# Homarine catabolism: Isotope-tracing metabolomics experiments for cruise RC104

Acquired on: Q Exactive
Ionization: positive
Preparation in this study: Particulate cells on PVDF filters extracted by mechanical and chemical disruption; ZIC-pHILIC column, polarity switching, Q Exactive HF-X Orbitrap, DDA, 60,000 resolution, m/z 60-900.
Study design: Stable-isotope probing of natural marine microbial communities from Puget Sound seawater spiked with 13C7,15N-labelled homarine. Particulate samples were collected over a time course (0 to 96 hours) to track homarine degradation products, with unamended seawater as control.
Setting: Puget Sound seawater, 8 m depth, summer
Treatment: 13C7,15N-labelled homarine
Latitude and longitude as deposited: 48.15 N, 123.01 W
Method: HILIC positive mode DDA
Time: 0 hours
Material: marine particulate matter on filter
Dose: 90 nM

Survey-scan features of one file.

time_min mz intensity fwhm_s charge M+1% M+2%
24.59 413.8667 5.5e4 12 - - -
24.62 812.3016 7.6e4 6 - - -
24.63 128.9800 1.7e5 5 - - -
24.63 128.8762 7.5e4 22 - - -
24.63 438.8647 5.2e4 19 - - -
24.65 86.0844 6.9e4 19 - - -
24.65 90.0554 6.5e4 20 - - -
24.65 127.0477 5.4e4 9 - - -
24.65 813.7742 5.2e4 4 - - -
24.67 103.0869 3.7e5 8 - - -
24.67 119.0816 3.3e5 4 - - -
24.67 402.8695 1.4e5 42 - - -
24.67 76.0399 1.3e5 10 - - -
24.67 466.8560 8.5e4 13 - - -
24.67 866.7570 6.6e4 12 - - -
24.67 129.0905 5.5e4 13 - - -
24.68 129.3325 2.9e5 6 - - -
24.68 508.8345 5.6e4 8 - - -
24.70 561.8257 6.8e4 8 - - -
24.71 94.5458 1.8e5 14 - - -
24.71 128.9730 7.9e4 22 - - -
24.71 219.0473 5.8e4 17 - - -
24.72 62.9792 8.9e4 10 - - -
24.72 667.7918 7.2e4 14 - - -
24.74 214.9399 5.1e4 6 - - -
24.76 128.9440 5.0e5 7 - - -
24.76 233.9890 5.7e4 23 - - -
24.80 129.3330 3.4e5 11 - - -
24.80 594.8007 8.5e4 4 - - -
24.80 128.8762 8.0e4 8 - - -
24.80 235.8516 6.7e4 19 - - -
24.81 117.0660 6.4e4 22 - - -
24.82 475.8736 2.1e5 6 - - -
24.82 128.9285 7.8e4 9 - - -
24.83 480.8215 7.6e4 31 - - -
24.85 128.9377 8.9e4 8 - - -
24.85 592.8164 5.2e4 8 - - -
24.85 128.9834 5.2e4 6 - - -
24.86 95.0495 9.3e5 10 - - -
24.88 625.8008 5.7e4 15 - - -
24.89 214.9397 5.9e4 6 - - -
24.90 850.7869 6.5e4 12 - - -
24.91 94.5463 1.7e5 17 - - -
24.95 613.3386 8.6e4 18 - - -
